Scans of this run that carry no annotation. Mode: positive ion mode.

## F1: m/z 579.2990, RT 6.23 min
301.141 / 999, 302.144 / 408, 303.149 / 110, 568.031 / 86, 577.237 / 86, 151.109 / 77, 193.973 / 77, 425.252 / 77, 193.088 / 74, 301.271 / 74

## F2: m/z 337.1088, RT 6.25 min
337.106 / 999, 335.124 / 66, 151.096 / 48, 175.140 / 46, 291.123 / 46, 231.216 / 44, 107.051 / 42, 251.215 / 42, 335.167 / 42, 125.094 / 40

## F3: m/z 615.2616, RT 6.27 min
337.106 / 999, 338.107 / 250, 227.201 / 247, 335.125 / 180, 340.113 / 112, 437.204 / 112, 339.108 / 88, 597.420 / 86, 91.054 / 68, 99.057 / 65

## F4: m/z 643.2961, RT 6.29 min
365.136 / 999, 366.139 / 223, 367.138 / 194, 632.010 / 101, 437.186 / 93, 597.089 / 90, 146.906 / 83, 147.118 / 83, 326.166 / 83, 327.266 / 83

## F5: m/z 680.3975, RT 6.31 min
365.134 / 999, 337.104 / 326, 366.139 / 254, 338.108 / 100, 661.451 / 94, 677.430 / 91, 109.103 / 85, 678.475 / 81, 231.041 / 75, 663.479 / 72

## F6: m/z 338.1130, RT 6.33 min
319.291 / 999, 176.920 / 960, 249.039 / 960, 193.193 / 922, 169.197 / 845, 141.116 / 806, 336.134 / 806, 115.085 / 769, 261.220 / 769, 207.100 / 730

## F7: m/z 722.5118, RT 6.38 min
722.506 / 999, 379.150 / 278, 705.488 / 278, 365.135 / 203, 706.470 / 100, 155.097 / 89, 641.347 / 82, 685.659 / 82, 454.350 / 78, 209.092 / 75

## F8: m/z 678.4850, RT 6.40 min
678.478 / 999, 365.137 / 513, 337.104 / 310, 661.449 / 308, 338.107 / 164, 366.141 / 150, 247.206 / 135, 662.457 / 135, 221.139 / 128, 675.416 / 116

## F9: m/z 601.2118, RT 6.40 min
601.207 / 999, 365.133 / 100, 149.058 / 78, 366.144 / 70, 105.030 / 62, 594.422 / 57, 305.138 / 49, 173.130 / 47, 465.388 / 47, 599.315 / 47

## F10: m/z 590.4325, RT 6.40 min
590.429 / 999, 573.400 / 310, 574.401 / 178, 291.232 / 156, 447.253 / 147, 131.085 / 113, 485.362 / 110, 389.204 / 98, 211.140 / 83, 150.094 / 77

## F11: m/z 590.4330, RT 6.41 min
590.427 / 999, 573.400 / 607, 177.113 / 124, 574.400 / 118, 291.229 / 104, 447.259 / 101, 133.083 / 91, 335.260 / 82, 247.204 / 71, 529.379 / 54

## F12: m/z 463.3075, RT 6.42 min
463.301 / 999, 253.239 / 98, 240.159 / 94, 273.001 / 94, 313.281 / 94, 203.073 / 83, 177.119 / 79, 195.007 / 79, 255.900 / 79, 401.322 / 79

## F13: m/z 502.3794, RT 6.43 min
485.346 / 999, 359.208 / 571, 502.378 / 497, 486.354 / 310, 407.336 / 206, 177.111 / 173, 360.211 / 170, 424.366 / 159, 487.367 / 156, 408.346 / 154

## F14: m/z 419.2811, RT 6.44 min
419.277 / 999, 163.072 / 226, 105.032 / 98, 180.973 / 68, 417.255 / 66, 143.052 / 59, 100.066 / 53, 273.159 / 51, 165.087 / 49, 188.111 / 49

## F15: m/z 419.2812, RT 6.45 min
419.276 / 999, 163.075 / 195, 105.033 / 147, 164.076 / 90, 180.978 / 44, 124.078 / 37, 417.103 / 33, 198.991 / 29, 191.073 / 27, 376.259 / 27

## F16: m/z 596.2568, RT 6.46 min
163.076 / 999, 149.060 / 485, 341.099 / 350, 193.086 / 326, 105.033 / 278, 164.079 / 179, 222.119 / 139, 106.035 / 97, 399.141 / 92, 369.133 / 87

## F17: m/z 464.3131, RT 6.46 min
413.311 / 999, 114.066 / 799, 427.190 / 799, 125.096 / 766, 149.019 / 766, 243.156 / 766, 149.092 / 733, 124.080 / 700, 133.088 / 700, 177.113 / 700

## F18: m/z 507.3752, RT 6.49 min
507.369 / 999, 498.855 / 764, 499.364 / 368, 501.336 / 312, 505.862 / 245, 501.839 / 143, 499.858 / 125, 133.085 / 121, 406.250 / 111, 243.160 / 90

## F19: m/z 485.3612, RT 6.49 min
476.841 / 999, 477.344 / 895, 485.357 / 791, 477.845 / 428, 479.315 / 344, 483.843 / 316, 482.402 / 284, 479.828 / 260, 133.087 / 252, 395.230 / 240

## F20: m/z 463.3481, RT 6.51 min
454.829 / 999, 455.330 / 824, 463.342 / 673, 457.306 / 602, 461.837 / 179, 177.113 / 159, 457.807 / 159, 370.741 / 150, 371.237 / 129, 455.828 / 118

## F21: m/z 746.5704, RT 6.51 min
746.562 / 999, 729.543 / 158, 483.363 / 143, 730.547 / 81, 743.481 / 69, 744.551 / 65, 108.084 / 62, 461.284 / 62, 449.174 / 60, 126.893 / 55

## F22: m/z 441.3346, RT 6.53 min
432.816 / 999, 435.292 / 680, 433.321 / 487, 435.794 / 407, 436.297 / 340, 433.824 / 294, 439.825 / 290, 177.111 / 260, 351.198 / 256, 348.726 / 189

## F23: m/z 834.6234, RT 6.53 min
834.613 / 999, 817.592 / 117, 315.295 / 83, 818.583 / 62, 149.948 / 54, 427.162 / 54, 435.251 / 54, 169.076 / 52, 111.121 / 50, 175.095 / 50

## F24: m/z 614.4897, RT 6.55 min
614.483 / 999, 597.456 / 375, 133.086 / 163, 415.252 / 155, 598.459 / 134, 243.168 / 121, 337.102 / 102, 221.136 / 100, 243.119 / 92, 359.312 / 87

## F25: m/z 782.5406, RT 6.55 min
782.530 / 999, 778.569 / 98, 424.747 / 68, 101.063 / 59, 621.716 / 57, 779.596 / 57, 544.316 / 55, 113.095 / 50, 451.168 / 50, 560.215 / 50

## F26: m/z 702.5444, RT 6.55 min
685.514 / 999, 365.139 / 859, 221.152 / 561, 686.514 / 544, 353.222 / 526, 687.512 / 508, 207.153 / 421, 310.195 / 421, 95.091 / 403, 103.041 / 386

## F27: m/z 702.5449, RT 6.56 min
702.535 / 999, 685.506 / 234, 133.086 / 91, 365.137 / 76, 686.506 / 68, 309.188 / 47, 221.137 / 38, 687.524 / 38, 606.429 / 37, 485.315 / 35

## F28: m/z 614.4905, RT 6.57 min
614.482 / 999, 597.458 / 455, 337.104 / 157, 598.461 / 147, 133.086 / 133, 415.253 / 130, 177.110 / 116, 599.480 / 110, 227.102 / 99, 311.913 / 92

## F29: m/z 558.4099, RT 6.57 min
558.403 / 999, 556.441 / 192, 550.889 / 176, 550.389 / 169, 458.778 / 148, 549.891 / 104, 133.086 / 90, 552.369 / 81, 333.192 / 72, 146.093 / 62

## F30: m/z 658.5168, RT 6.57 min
658.510 / 999, 641.486 / 150, 561.397 / 145, 642.498 / 93, 177.112 / 82, 643.492 / 73, 265.176 / 57, 189.044 / 52, 459.281 / 52, 133.087 / 46

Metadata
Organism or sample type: Homo sapiens
MS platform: maXis
This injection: material: skin swab
Dataset: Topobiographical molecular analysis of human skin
